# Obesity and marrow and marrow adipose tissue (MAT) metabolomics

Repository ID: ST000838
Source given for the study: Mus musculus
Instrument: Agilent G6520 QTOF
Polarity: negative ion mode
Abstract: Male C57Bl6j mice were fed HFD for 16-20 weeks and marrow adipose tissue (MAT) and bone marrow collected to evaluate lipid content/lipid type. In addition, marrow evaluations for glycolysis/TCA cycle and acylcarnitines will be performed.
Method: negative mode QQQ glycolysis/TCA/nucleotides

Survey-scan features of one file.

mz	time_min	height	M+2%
390.255	17.39	7.8e2	-
349.024	17.40	2.2e3	-
188.988	17.40	1.8e3	-
179.020	17.40	1.2e3	-
418.236	17.40	8.5e2	-
238.984	17.42	2.3e3	-
392.943	17.44	2.2e3	-
700.082	17.44	8.6e2	-
517.281	17.44	8.0e2	-
466.947	17.45	8.4e2	-
341.007	17.45	8.3e2	-
806.633	17.47	1.3e3	-
446.972	17.49	8.3e2	-
418.980	17.49	8.2e2	-
309.103	17.50	2.5e3	-
702.091	17.50	1.6e3	-
448.986	17.50	1.5e3	-
194.906	17.50	1.5e3	-
888.125	17.50	1.4e3	-
862.129	17.52	2.3e3	-
940.106	17.52	1.2e3	-
191.020	17.52	9.4e2	-
864.100	17.54	1.4e3	-
556.049	17.54	1.1e3	-
791.144	17.55	1.6e3	-
371.011	17.55	9.6e2	-
698.125	17.57	1.7e3	-
195.993	17.57	1.6e3	-
789.174	17.57	1.3e3	-
163.025	17.59	2.3e3	-
188.989	17.59	1.5e3	-
427.076	17.59	1.4e3	-
281.250	17.59	8.4e2	-
309.992	17.60	2.3e3	-
406.979	17.60	1.2e3	-
325.022	17.60	1.1e3	-
782.138	17.60	7.8e2	-
194.907	17.62	1.4e3	-
1036.153	17.62	1.2e3	-
101.025	17.62	1.1e3	-
209.936	17.62	1.1e3	-
233.926	17.64	1.6e3	-
292.894	17.64	1.2e3	-
197.809	17.65	2.5e3	-
160.843	17.65	2.3e3	-
162.840	17.65	2.2e3	-
200.987	17.65	1.8e3	-
515.284	17.65	1.2e3	-
364.890	17.65	1.1e3	-
310.905	17.65	9.0e2	-
473.276	17.65	8.6e2	-
437.040	17.67	2.0e3	-
522.912	17.67	1.7e3	-
540.926	17.67	1.7e3	-
199.806	17.67	1.3e3	-
265.025	17.69	1.5e3	-
332.986	17.70	2.1e3	-
410.966	17.70	2.0e3	-
467.015	17.70	1.7e3	-
542.939	17.70	1.5e3	-
354.958	17.70	1.1e3	-
210.997	17.70	1.0e3	-
314.908	17.70	8.2e2	-
314.976	17.72	2.2e3	-
392.955	17.72	1.9e3	-
349.019	17.72	1.7e3	-
524.932	17.72	1.7e3	-
560.952	17.72	1.1e3	-
653.028	17.72	1.0e3	-
470.934	17.72	9.8e2	-
517.285	17.72	8.9e2	-
178.984	17.72	8.2e2	-
302.947	17.74	7.9e2	-
595.021	17.75	1.6e3	-
409.014	17.75	1.4e3	-
538.972	17.75	9.4e2	-
484.947	17.77	2.3e3	-
385.976	17.77	2.2e3	-
442.986	17.77	1.7e3	-
466.931	17.77	1.7e3	-
274.983	17.77	1.3e3	-
253.009	17.77	1.0e3	-
537.019	17.78	2.2e3	-
250.983	17.78	1.8e3	-
351.008	17.78	1.3e3	-
394.950	17.78	1.1e3	-
376.975	17.78	7.8e2	-
650.106	17.78	7.7e2	-
152.997	17.80	8.5e2	-
625.032	17.82	1.3e3	-
380.974	17.82	1.3e3	-
427.937	17.82	1.0e3	-
512.990	17.83	1.9e3	-
533.074	17.83	1.4e3	-
333.952	17.83	8.8e2	-
241.012	17.83	8.1e2	-
627.113	17.83	7.8e2	-
514.955	17.85	1.5e3	-
439.025	17.85	1.3e3	-
498.988	17.85	1.2e3	-
